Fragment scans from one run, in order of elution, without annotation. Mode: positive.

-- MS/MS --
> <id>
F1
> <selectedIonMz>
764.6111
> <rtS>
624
m/e	Int.
158.9681	417
207.1308	240
226.9507	426
236.1543	449
237.1488	240
313.1395	235
369.8890	235
409.3239	262
445.1580	244
474.3782	999
475.3867	493
495.3535	377
502.4143	337
508.3897	302
526.4092	395
598.4302	449
719.5079	249
734.5956	235
750.5686	284
760.6083	280
761.6059	324
762.4928	324

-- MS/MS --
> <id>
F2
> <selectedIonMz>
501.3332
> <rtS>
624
m/e	Int.
113.0566	208
129.0501	201
144.0779	160
149.0215	171
153.0916	182
158.9647	186
165.0908	175
175.0430	259
184.1369	157
188.1227	175
226.9497	999
235.1299	266
249.1145	168
275.1545	175
320.8697	193
375.2849	368
413.2874	168
442.3742	186
487.3383	372
499.2857	292
499.3389	212
499.3680	394

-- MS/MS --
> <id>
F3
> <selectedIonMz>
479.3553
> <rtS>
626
m/e	Int.
109.0614	477
109.1029	395
125.1328	414
127.0742	999
129.0556	643
157.0821	356
163.1470	426
164.1537	363
193.1677	426
237.2261	382
241.1782	566
283.2236	541
307.2990	643
333.3084	477
352.3311	458
353.3068	375
433.3707	369
441.2364	356
441.2943	706
442.2961	363
477.2322	433
477.3191	585

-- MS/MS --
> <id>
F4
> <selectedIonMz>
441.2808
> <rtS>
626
m/e	Int.
109.0988	206
111.0280	201
146.1083	239
161.0980	206
163.1506	306
165.0959	215
226.9489	378
231.1442	306
275.8747	210
307.2947	234
317.0804	272
339.2054	239
362.3302	258
362.7093	244
374.3000	206
386.6793	258
399.2333	373
427.3702	263
438.2393	999
439.2842	206
439.3460	339
439.5102	488

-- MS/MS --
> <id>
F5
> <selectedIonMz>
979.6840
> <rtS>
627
m/e	Int.
182.0794	25
226.9536	28
324.8853	23
357.2831	21
374.1344	24
375.2866	282
376.2871	65
412.9436	20
441.0859	21
479.3617	24
484.3682	20
485.3565	40
494.5634	21
495.5665	27
501.3549	999
502.0868	30
502.3559	393
503.3577	113
506.3321	22
522.5925	89
647.2842	22
948.3690	20

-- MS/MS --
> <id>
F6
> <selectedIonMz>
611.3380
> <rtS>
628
m/e	Int.
136.1356	27
165.1173	19
239.2705	20
329.1850	16
336.9792	22
337.3528	21
413.3854	16
515.4132	22
517.4274	27
539.4900	48
565.4922	17
571.4404	17
573.4576	59
573.5357	19
574.4590	35
575.4761	999
576.4783	314
577.4737	264
578.4771	75
580.4776	18
609.4540	35
609.5071	34

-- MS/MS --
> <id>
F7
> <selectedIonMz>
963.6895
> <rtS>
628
m/e	Int.
91.0680	37
242.9699	37
275.1163	33
337.0458	35
357.3338	45
375.3453	241
376.3500	61
377.3519	49
457.4337	37
482.5056	57
483.4351	41
485.4372	86
501.4346	999
502.4342	365
503.4364	97
522.6775	257
523.6838	166
587.3840	33
638.3001	33
669.5842	35
764.0105	37
960.7941	41

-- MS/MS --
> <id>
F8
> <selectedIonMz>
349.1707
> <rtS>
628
m/e	Int.
148.9945	371
155.0086	318
160.1583	477
175.1002	309
177.1367	354
198.0089	327
204.0278	380
264.1617	345
279.2284	362
292.1627	416
329.2175	451
331.3009	539
331.3262	327
347.2263	999
347.3694	327

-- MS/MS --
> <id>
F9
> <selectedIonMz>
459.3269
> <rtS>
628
m/e	Int.
107.0987	236
121.0851	345
139.0992	357
161.1215	266
165.1174	309
166.1138	254
169.1132	248
189.1590	260
232.1478	333
239.9421	297
279.2617	297
295.0137	284
352.3393	254
366.3475	260
384.2563	284
393.2688	508
395.4045	236
417.3861	315
429.4468	260
456.4028	236
456.8493	297
457.4356	999

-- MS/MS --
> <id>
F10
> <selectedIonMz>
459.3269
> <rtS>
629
m/e	Int.
147.1373	129
158.1295	129
165.1132	140
166.1143	137
181.1945	129
197.0416	140
247.2739	140
273.0642	132
356.6648	132
357.3003	148
380.3773	132
381.3873	129
391.2728	154
393.2770	230
419.3657	143
429.4366	199
456.3165	165
456.3493	168
457.3089	213
457.3667	425
457.4371	999
457.6592	154

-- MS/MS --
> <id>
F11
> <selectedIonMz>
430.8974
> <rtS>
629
m/e	Int.
121.1205	90
158.0444	81
158.9899	164
163.1417	87
165.0795	70
165.1166	158
165.1562	71
175.1382	83
184.9187	85
187.1938	71
226.9886	999
228.9890	75
257.1096	71
289.2635	67
384.4003	75
397.4076	81
412.4326	174
414.4363	101
415.3177	175
428.4467	81
429.2406	93
429.3874	306

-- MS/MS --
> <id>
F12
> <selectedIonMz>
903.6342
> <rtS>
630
m/e	Int.
226.9868	348
243.9793	102
347.3148	89
351.2465	110
399.2698	89
401.9987	89
437.2207	91
441.3679	999
442.3715	291
443.3788	115
458.4434	111
459.4095	208
485.4391	786
486.4424	380
489.4324	140
496.6516	96
518.3856	98
566.9747	91
588.4618	93
603.5145	102
634.9878	166
705.4830	100

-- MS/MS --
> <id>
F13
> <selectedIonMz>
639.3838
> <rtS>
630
m/e	Int.
107.1031	355
133.1092	337
158.9892	271
234.2213	307
283.3109	469
331.2837	277
335.3133	355
347.1293	289
357.2326	283
439.4375	355
478.4558	325
501.4467	307
506.4240	313
555.4643	361
569.4111	415
596.4261	325
620.7772	283
625.5523	307
635.5318	409
636.5159	277
637.5466	999
637.6227	289

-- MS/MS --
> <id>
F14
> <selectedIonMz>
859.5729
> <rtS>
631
m/e	Int.
174.1075	30
200.9656	36
226.9512	62
240.0708	34
243.9422	45
291.9432	40
300.1579	32
315.1556	72
362.9331	33
391.1747	33
415.1156	32
417.3244	30
439.5082	32
440.3359	28
441.2980	999
442.3011	302
443.3011	94
446.3276	37
494.5694	30
495.5591	30
849.8090	31
857.5305	41

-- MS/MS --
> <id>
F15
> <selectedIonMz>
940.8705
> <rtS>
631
m/e	Int.
226.9540	36
242.9223	27
246.1090	23
255.0653	26
362.9283	27
370.8900	24
430.9153	35
441.2937	24
442.2977	36
494.5718	38
501.3851	23
522.5974	999
523.1492	25
523.6021	436
524.6037	112
525.4038	25
525.6137	27
526.3896	23
607.4381	24
629.2248	29
786.4971	23
930.6577	23

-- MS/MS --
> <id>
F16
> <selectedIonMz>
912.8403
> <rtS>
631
m/e	Int.
117.0704	42
226.9596	145
245.0891	43
308.8957	42
362.9209	48
427.3034	44
441.2988	48
494.5665	999
495.5674	648
496.5748	77
503.2490	73
522.5970	225
523.6029	71
565.2444	98
579.2612	138
580.2670	94
607.2498	133
608.2490	51
639.2827	67
640.2750	57
799.5624	51
886.5527	54

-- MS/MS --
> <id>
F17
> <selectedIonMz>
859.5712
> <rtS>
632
m/e	Int.
107.9648	19
158.9669	20
226.9533	41
269.8395	22
315.1587	22
316.1654	31
316.2027	20
438.5067	28
440.2733	20
441.2973	999
441.8936	19
442.3008	245
443.3098	49
469.3714	28
471.1279	22
495.5602	21
557.3550	20
583.8806	21
635.4561	20
733.8114	19
791.6219	25
857.6166	19

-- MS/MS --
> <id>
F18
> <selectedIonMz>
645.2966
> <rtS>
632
m/e	Int.
123.1241	206
157.0795	178
207.1004	279
226.9448	241
235.1264	289
309.2422	235
487.3494	225
515.3312	999
516.3405	187
554.3662	178
573.3728	670
574.3690	197
575.3705	438
579.2349	178
609.3393	609
610.3480	571
611.3469	495
611.4093	168
611.9332	282
642.9171	168
643.3568	232
643.4522	501

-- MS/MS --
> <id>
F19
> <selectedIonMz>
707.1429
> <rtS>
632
m/e	Int.
149.0970	254
158.9622	414
268.9934	254
285.0167	321
285.8573	280
290.2483	254
295.7910	285
325.2123	305
372.0995	357
373.1101	440
425.1578	394
579.2540	280
618.8054	269
639.4073	295
697.1733	285
703.5164	404
704.3113	419
704.4650	730
705.3828	300
705.4424	404
705.4786	999
705.5348	305

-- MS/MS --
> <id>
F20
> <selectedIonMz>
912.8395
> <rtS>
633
m/e	Int.
226.9478	88
311.0815	30
441.3007	54
494.4024	56
494.5664	999
495.5691	389
496.5756	75
503.2498	46
515.3270	42
520.2446	40
522.5941	87
523.5998	43
552.2614	30
565.2412	36
579.2574	53
581.2675	44
607.2482	60
639.2827	75
799.5643	39
800.5477	35
885.5415	57
910.6482	44

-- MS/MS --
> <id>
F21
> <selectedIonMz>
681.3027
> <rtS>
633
m/e	Int.
159.1165	51
383.2154	46
401.2295	73
465.2216	49
479.2427	52
492.2139	69
495.2604	45
503.2430	342
504.2462	101
505.2487	60
549.2867	259
550.2875	150
575.2661	113
593.2753	999
594.2800	430
595.2797	85
607.2902	96
608.2977	49
635.2859	238
636.2900	99
678.4915	94
679.4575	51

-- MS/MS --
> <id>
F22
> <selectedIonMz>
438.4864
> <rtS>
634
m/e	Int.
167.0377	616
171.0171	876
199.0850	602
203.0896	575
243.1173	616
243.2973	671
253.8711	602
267.1492	698
300.9681	534
301.1788	684
304.2259	643
315.1505	999
337.1456	548
368.2266	726
371.1598	684
372.9773	506
373.3502	534
374.1868	534
391.1897	575
397.3503	602
436.2040	534
436.3396	657

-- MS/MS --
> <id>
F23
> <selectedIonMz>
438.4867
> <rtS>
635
m/e	Int.
147.0385	775
165.0169	654
185.1377	758
189.0001	878
214.2487	689
240.0116	740
251.0503	689
254.8771	999
270.3136	672
276.0601	947
284.3383	827
303.2406	827
310.7340	809
371.2840	689
375.2867	896
391.1973	637
408.6723	792
409.0667	637
419.2200	689
419.7907	740
436.2308	965
436.3842	672

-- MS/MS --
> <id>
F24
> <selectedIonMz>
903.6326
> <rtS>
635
m/e	Int.
125.1085	44
158.9658	42
226.9490	182
268.9378	42
362.9247	65
432.3029	45
441.2981	971
442.2985	257
443.3064	94
484.3525	80
485.3598	999
486.3625	352
487.3686	64
494.5609	108
566.8896	64
591.2515	48
596.8297	42
702.8581	52
704.8682	49
770.8438	48
900.5822	78
901.5627	45

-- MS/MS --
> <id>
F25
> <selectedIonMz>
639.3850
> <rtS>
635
m/e	Int.
149.1286	487
215.1848	487
235.1327	537
242.9279	411
253.1104	546
261.2326	420
263.8963	395
287.1507	512
311.2569	428
331.2334	395
346.1725	462
346.2169	395
365.8395	453
441.3102	755
443.2709	428
492.6558	403
501.3785	411
514.3716	411
546.3278	546
555.3649	890
569.3116	512
637.4460	999

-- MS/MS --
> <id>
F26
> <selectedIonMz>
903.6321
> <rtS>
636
m/e	Int.
158.9652	38
171.0109	33
226.9506	93
227.0360	32
234.1225	31
265.9698	41
315.1503	65
438.4950	39
441.2981	997
442.3002	381
443.3031	51
481.3294	66
482.3352	33
482.5541	40
483.3471	113
485.3611	999
486.3649	332
486.4475	36
487.3627	61
488.3743	33
523.6005	37
634.8853	44

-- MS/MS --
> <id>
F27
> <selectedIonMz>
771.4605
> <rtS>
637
m/e	Int.
149.1360	228
158.9642	478
218.9174	274
226.9534	999
247.2088	260
294.9400	367
307.1697	228
307.2236	223
327.2002	232
330.2782	237
362.9265	255
376.2438	242
400.2119	255
430.9129	344
491.2687	562
498.9001	544
521.2986	367
566.8952	376
767.5084	311
767.6367	330
769.5015	260
769.5373	311

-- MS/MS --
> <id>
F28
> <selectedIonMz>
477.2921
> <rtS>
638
m/e	Int.
155.0734	666
165.0940	473
173.0770	516
179.9754	623
189.0690	494
203.1013	516
231.0664	548
250.2538	537
256.2646	559
259.0858	731
270.9803	548
340.3623	569
341.2183	483
370.2541	580
417.3293	913
419.3451	516
459.2826	537
474.2183	526
474.3266	548
474.3594	687
474.8122	494
475.2934	999

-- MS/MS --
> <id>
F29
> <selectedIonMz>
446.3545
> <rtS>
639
m/e	Int.
95.0877	400
123.0825	373
137.0603	848
137.0965	303
139.0789	358
147.1137	342
151.0749	474
153.0872	377
205.1239	303
232.1810	323
305.2107	330
307.2938	327
385.3474	999
386.3572	295
399.3558	428
403.3578	890
417.3711	661
418.3796	299
427.3571	894
428.3625	315
443.3125	878
444.2981	303

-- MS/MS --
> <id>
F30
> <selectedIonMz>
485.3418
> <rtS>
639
m/e	Int.
90.9339	102
95.0853	106
141.0840	81
185.9620	110
202.0247	83
206.0425	93
210.1122	96
226.0296	79
226.9512	96
230.8634	93
295.2437	83
325.1120	89
347.2016	98
363.2940	98
419.3106	136
441.2967	529
442.3018	773
443.3074	91
468.3127	145
482.2575	274
483.2646	144
483.3464	999

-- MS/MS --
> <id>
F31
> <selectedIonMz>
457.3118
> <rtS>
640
m/e	Int.
144.0997	378
175.0131	684
184.8900	477
229.0497	387
234.1255	387
252.8797	333
261.1590	360
270.1961	405
289.0968	405
315.1809	342
330.3759	468
331.1034	405
390.9340	387
393.2020	477
410.2071	387
414.2718	360
428.2907	351
437.3456	423
437.7327	360
454.2325	396
455.2884	855
455.3029	999

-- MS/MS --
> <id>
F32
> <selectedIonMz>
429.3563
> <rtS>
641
m/e	Int.
109.1070	145
135.9657	145
136.0748	134
137.0953	148
158.9659	303
163.1115	229
163.1505	134
165.0923	295
175.1054	190
177.0895	169
185.1428	134
203.1005	219
219.1400	240
226.9512	999
251.3180	134
361.2358	208
362.9328	148
411.3570	213
412.3709	435
427.1495	158
427.2539	472
427.2788	511

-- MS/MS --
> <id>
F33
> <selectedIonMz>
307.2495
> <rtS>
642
m/e	Int.
183.0985	14
191.0712	14
205.1192	18
217.0070	18
233.0877	18
238.1219	16
249.0327	16
259.2033	14
261.2194	21
266.1703	14
286.0182	17
292.1597	25
304.3015	15
305.1128	15
305.1588	999
305.2936	18

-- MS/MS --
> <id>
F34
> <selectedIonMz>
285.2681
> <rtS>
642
m/e	Int.
111.0825	58
115.9657	51
117.0936	73
129.0884	60
143.1072	71
145.1212	62
163.1454	63
173.1522	54
201.1736	50
220.8351	57
230.2131	50
244.0641	64
255.7926	55
257.2141	54
257.2456	999
257.2971	75
258.2509	193
265.1097	77
275.2604	109
279.0836	60
283.1712	53
283.2616	54

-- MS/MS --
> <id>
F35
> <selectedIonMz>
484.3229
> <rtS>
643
m/e	Int.
138.0880	70
175.0245	81
189.0135	67
206.0534	80
231.1380	132
235.1584	84
258.2781	70
284.2942	66
320.1317	77
327.7540	69
352.8915	70
405.2070	86
441.2973	999
442.2984	381
443.3040	102
443.3451	99
481.2607	416
481.3344	132
481.5192	297
482.2643	138
482.3315	144
482.5247	130

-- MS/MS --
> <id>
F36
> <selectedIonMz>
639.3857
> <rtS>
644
m/e	Int.
132.9864	541
145.1045	588
175.0325	599
188.0981	564
231.2169	553
235.2149	729
253.1260	658
275.1545	729
277.1455	541
338.3117	705
339.2883	623
355.2232	576
360.1969	553
385.2338	541
422.2363	576
435.2578	623
485.3586	576
535.2463	564
570.3113	999
610.7465	717
636.8506	576
637.4400	823

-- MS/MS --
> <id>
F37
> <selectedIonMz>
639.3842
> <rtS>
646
m/e	Int.
121.1049	560
170.0887	604
173.0736	604
199.0928	878
243.1755	582
254.1177	538
264.1253	856
304.1590	527
305.1838	538
317.2076	516
360.0454	527
372.9646	549
486.3581	604
515.3306	714
516.3320	527
528.4529	560
555.4147	571
569.3113	999
629.9578	615
636.5166	724
637.4095	999
637.7390	527

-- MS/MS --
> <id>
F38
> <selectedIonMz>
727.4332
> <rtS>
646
m/e	Int.
133.0941	641
147.0768	500
148.0898	684
153.1308	641
173.0762	489
181.0869	575
224.0882	510
243.1340	706
265.1408	575
303.1152	999
373.2299	521
399.2795	575
419.1702	565
440.3124	543
498.1784	500
586.4305	532
658.4808	500
661.8300	554
667.4739	575
685.4284	706
725.4642	771
725.5176	575

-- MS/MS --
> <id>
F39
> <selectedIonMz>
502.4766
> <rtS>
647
m/e	Int.
158.9731	405
175.0141	669
226.9514	768
227.9555	413
228.9528	611
232.0650	504
239.2350	413
275.1083	421
301.1749	405
437.2342	751
439.1611	429
451.3603	413
455.3284	718
456.1974	471
457.3019	421
459.2077	438
460.2702	405
465.3207	661
469.2758	413
485.3641	421
500.5216	999
500.8033	421

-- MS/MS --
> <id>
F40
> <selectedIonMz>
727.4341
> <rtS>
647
m/e	Int.
143.0335	657
234.1007	569
238.0022	569
252.8803	935
259.1361	569
267.1555	683
293.2017	582
306.8866	607
315.1944	594
319.2316	708
374.2846	582
399.2243	632
466.3445	582
474.7931	695
482.3817	645
643.4194	632
658.3604	620
682.1413	645
685.4346	910
686.4445	683
725.4839	835
725.5815	999

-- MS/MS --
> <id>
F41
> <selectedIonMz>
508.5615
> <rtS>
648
m/e	Int.
95.0849	359
125.0903	310
133.0986	303
171.1154	338
175.1165	296
188.0978	443
226.9512	626
259.0781	296
297.2705	324
337.1408	303
341.1834	324
415.4258	324
422.1579	317
425.1950	310
437.1483	338
439.1490	457
441.2950	999
464.2917	373
465.3171	352
468.3416	317
472.8126	338
506.5620	401

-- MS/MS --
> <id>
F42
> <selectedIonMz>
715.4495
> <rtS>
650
m/e	Int.
149.1028	251
226.9510	689
235.0957	348
242.9286	285
279.1194	359
301.1357	240
335.1430	529
373.1859	383
404.9226	278
433.2208	560
447.8960	320
497.3586	999
498.3596	390
500.3889	292
522.5969	247
625.4109	223
697.4719	244
711.4267	233
712.4280	303
712.5255	282
713.4448	428
713.5176	745

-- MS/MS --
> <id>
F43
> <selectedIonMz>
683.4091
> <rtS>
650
m/e	Int.
105.0726	166
137.0959	173
159.0810	169
226.9515	276
321.1759	173
362.9289	207
413.2701	283
419.2316	166
481.1583	200
491.3413	169
505.3699	197
557.3325	176
557.3868	169
565.3541	249
565.3740	169
565.4313	176
583.2784	166
583.5524	200
657.4143	173
667.3561	176
681.4161	204
681.4644	999

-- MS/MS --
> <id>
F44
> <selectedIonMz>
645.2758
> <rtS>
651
m/e	Int.
191.1088	422
235.1305	516
491.2127	417
501.2504	413
502.2628	385
514.2589	394
514.7451	422
515.2573	417
521.7625	399
522.2565	746
551.7665	839
571.7828	746
572.2936	582
585.2878	427
594.7928	413
595.2936	464
601.2894	380
601.7944	966
602.2936	591
616.2900	473
637.3087	394
643.4637	999

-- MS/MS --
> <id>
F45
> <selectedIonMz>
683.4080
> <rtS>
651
m/e	Int.
93.0721	291
163.1589	303
187.1176	327
223.1341	291
269.2390	333
283.2060	387
291.1414	291
295.1622	303
305.1610	309
328.1664	339
403.2363	285
499.3411	285
582.3826	285
583.8629	309
597.4005	309
615.5043	376
634.8909	363
638.5167	285
679.4417	303
681.3259	351
681.4124	442
681.4724	999

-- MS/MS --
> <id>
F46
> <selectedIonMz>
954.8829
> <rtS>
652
m/e	Int.
226.9076	54
226.9511	66
256.9792	42
351.2015	42
398.9476	42
399.2697	41
438.5167	45
485.3956	43
488.3686	41
494.5671	382
495.5693	108
496.5707	58
518.5701	41
522.5981	999
523.5998	386
524.6161	126
537.6177	54
551.3400	42
609.2743	68
694.1935	46
951.5870	44
952.5678	41

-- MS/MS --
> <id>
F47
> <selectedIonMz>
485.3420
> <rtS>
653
m/e	Int.
159.0426	75
171.0433	82
223.0951	82
229.1189	132
229.1522	77
231.1371	313
253.1014	86
271.1523	89
425.3383	999
426.3447	382
427.3452	100
428.3506	100
441.2979	396
442.3038	340
443.3176	100
467.3548	112
482.2669	331
482.3262	79
482.5198	199
483.3530	88
483.4094	112
483.5215	95

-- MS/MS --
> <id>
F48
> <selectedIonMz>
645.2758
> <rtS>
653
m/e	Int.
116.0775	286
191.1114	534
226.9497	403
448.2657	374
462.2462	306
464.2208	417
478.2307	320
521.7652	306
522.2559	436
551.7670	606
557.3792	301
572.7903	335
595.2900	296
601.7962	650
602.7977	582
615.8051	344
635.3013	412
642.4174	504
642.9308	378
643.3486	500
643.4530	999
643.5300	306

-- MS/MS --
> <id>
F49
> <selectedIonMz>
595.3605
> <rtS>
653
m/e	Int.
135.1135	484
136.1117	526
225.0493	505
226.9492	999
241.1325	505
257.1862	526
263.1343	612
299.0898	591
313.2655	570
321.2304	505
362.9566	677
365.2389	537
371.2462	473
456.8420	871
462.8882	462
464.5339	505
525.2744	935
529.3684	752
547.9565	526
593.3021	484
593.3826	688
593.4315	773

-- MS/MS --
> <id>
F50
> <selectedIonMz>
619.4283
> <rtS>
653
m/e	Int.
128.0643	82
181.0850	92
185.0730	82
191.1048	89
243.1250	94
261.1462	87
322.7803	96
361.2108	143
367.2250	999
368.2256	178
431.3111	99
485.3594	118
531.3641	146
532.2499	85
559.5144	85
561.2904	226
576.1885	101
583.3092	84
601.4572	124
617.1188	185
617.4138	106
617.4753	90

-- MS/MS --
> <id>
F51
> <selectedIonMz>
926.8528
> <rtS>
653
m/e	Int.
201.1629	70
221.1020	65
226.9511	144
265.9658	77
276.1664	67
299.2068	63
301.0617	65
319.1329	60
362.8467	69
408.2426	60
494.5672	999
495.5677	410
496.5746	94
515.9097	70
520.2511	64
522.5963	83
523.3753	63
523.6041	139
592.2706	90
799.4251	75
808.3575	65
879.4988	80

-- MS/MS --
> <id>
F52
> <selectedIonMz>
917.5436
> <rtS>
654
m/e	Int.
226.9525	282
441.2926	568
442.2997	279
456.3189	496
480.2542	523
485.3591	557
486.3637	360
494.5634	380
495.5700	449
496.5725	602
503.2438	455
552.2701	676
565.2465	547
566.2358	353
579.2585	907
580.2626	785
607.2516	969
608.2577	639
639.2788	999
640.2814	557
799.5493	533
885.5490	591

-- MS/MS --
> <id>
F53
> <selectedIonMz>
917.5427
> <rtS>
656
m/e	Int.
479.2535	247
485.3545	327
494.5638	364
495.5674	284
503.2391	587
521.2540	278
522.5926	379
523.5956	235
535.2655	324
552.2731	850
553.2731	287
565.2456	712
566.2487	544
579.2584	999
580.2663	559
606.2495	336
607.2525	700
608.2560	452
639.2823	526
640.2798	382
799.5493	299
885.5426	333

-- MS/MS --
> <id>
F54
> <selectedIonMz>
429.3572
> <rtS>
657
m/e	Int.
132.1046	113
135.0773	108
137.0943	152
149.0182	120
149.0953	134
158.9636	141
163.1113	143
165.0916	999
166.0947	235
177.0898	113
191.1434	260
201.1253	103
204.1122	96
205.1208	277
219.1334	244
226.9521	695
289.2155	103
311.2977	174
373.3161	120
385.2364	127
426.2260	113
427.2209	101

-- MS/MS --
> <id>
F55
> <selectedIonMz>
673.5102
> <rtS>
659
m/e	Int.
226.9509	88
234.1582	77
235.1327	177
274.1931	88
275.1618	999
276.1650	164
277.1682	59
303.1965	58
317.1411	88
346.2493	147
347.2555	127
361.2416	63
377.1740	58
390.2964	59
401.9477	84
404.9437	59
627.5304	350
628.5405	155
671.3586	95
671.4023	78
671.4450	77
671.5106	84

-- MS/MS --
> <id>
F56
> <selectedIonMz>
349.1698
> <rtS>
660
m/e	Int.
130.9884	183
160.1325	197
171.1396	165
175.0356	229
188.1287	261
203.1040	202
214.9926	215
218.1763	307
219.1768	211
223.1368	206
236.7672	179
247.1308	170
251.1454	174
278.9881	225
282.9445	229
283.0985	193
292.7666	170
318.0354	225
332.1256	170
347.1778	999
347.2145	211
347.2566	669

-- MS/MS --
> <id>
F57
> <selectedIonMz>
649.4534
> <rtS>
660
m/e	Int.
90.9777	83
161.0986	90
226.9492	127
293.1651	90
312.3012	101
367.2244	999
368.2305	257
369.2312	112
379.9142	142
395.3064	85
430.9166	106
446.8573	90
473.0961	114
480.2306	83
506.2620	85
595.2786	124
645.4140	93
645.4902	107
645.8135	169
646.2869	91
647.4339	116
647.4807	257

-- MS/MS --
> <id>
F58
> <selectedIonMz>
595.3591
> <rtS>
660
m/e	Int.
122.0961	699
130.1561	674
182.1041	699
184.1050	999
203.0019	674
254.2870	574
296.3256	649
313.1776	624
317.2125	574
357.0811	662
456.3079	737
457.1175	674
509.2706	624
519.3221	599
525.2828	923
530.3914	612
564.3407	612
583.5689	824
587.9232	587
592.3675	787
593.3605	624
593.5369	637

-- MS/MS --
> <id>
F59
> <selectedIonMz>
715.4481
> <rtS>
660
m/e	Int.
159.0840	265
193.1102	251
222.1390	274
227.1352	293
247.0964	251
257.1321	279
279.1224	535
310.8503	260
399.1818	246
497.3560	999
498.3629	437
499.3665	511
501.3860	469
522.5873	293
621.4500	251
669.4474	279
684.4792	353
698.4781	344
711.4170	442
711.5385	279
713.4651	427
713.4891	465

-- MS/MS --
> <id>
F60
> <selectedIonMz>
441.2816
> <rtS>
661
m/e	Int.
96.0873	34
130.1604	32
139.0793	33
167.1019	33
185.1621	32
227.2038	36
272.9870	40
315.1596	69
351.6894	35
357.1520	53
371.1576	55
372.1683	33
395.3691	35
397.3423	39
403.2931	46
419.2324	33
438.2400	159
438.5034	999
439.2399	51
439.2795	71
439.3342	113
439.5065	623

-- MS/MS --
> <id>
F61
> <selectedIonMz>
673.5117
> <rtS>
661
m/e	Int.
191.1035	39
233.1099	42
233.1458	42
237.1161	32
247.1628	120
264.1564	47
275.1620	999
276.1640	282
277.1666	32
345.2397	76
346.2495	188
347.2540	122
348.2549	34
416.3045	32
625.5163	33
627.5309	299
628.5337	336
629.5341	54
669.9655	83
670.4693	48
671.4083	48
671.5045	101

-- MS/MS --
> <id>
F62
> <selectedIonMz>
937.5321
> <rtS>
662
m/e	Int.
226.9537	183
441.2997	170
494.2330	259
494.5598	360
495.2450	188
522.5929	999
523.5991	478
526.2537	360
539.2596	179
553.2407	398
554.2524	776
555.2544	239
564.2263	168
567.2380	181
582.2844	322
640.2834	427
670.2922	190
737.3568	186
738.3600	190
920.5498	217
921.5582	248
934.6610	228

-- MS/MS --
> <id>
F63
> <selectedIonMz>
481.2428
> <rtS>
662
m/e	Int.
98.9829	226
99.9888	240
111.1204	244
125.0573	226
155.0681	218
158.9734	244
195.0952	226
199.1018	275
211.1065	302
277.2552	226
289.1812	226
315.1030	253
323.2325	320
405.3681	218
411.2595	280
435.3603	355
441.2926	999
446.3758	306
463.3784	608
475.3056	249
478.3847	342
479.2360	222

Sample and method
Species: Cyanobacteria
Instrument: maXis
Study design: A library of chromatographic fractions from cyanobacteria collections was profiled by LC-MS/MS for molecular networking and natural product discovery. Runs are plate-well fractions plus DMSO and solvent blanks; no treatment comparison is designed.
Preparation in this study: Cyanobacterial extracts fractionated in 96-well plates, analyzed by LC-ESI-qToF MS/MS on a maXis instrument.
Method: LC-ESI-qToF MS/MS, maXis
Dataset: Cyanobacteria
MassIVE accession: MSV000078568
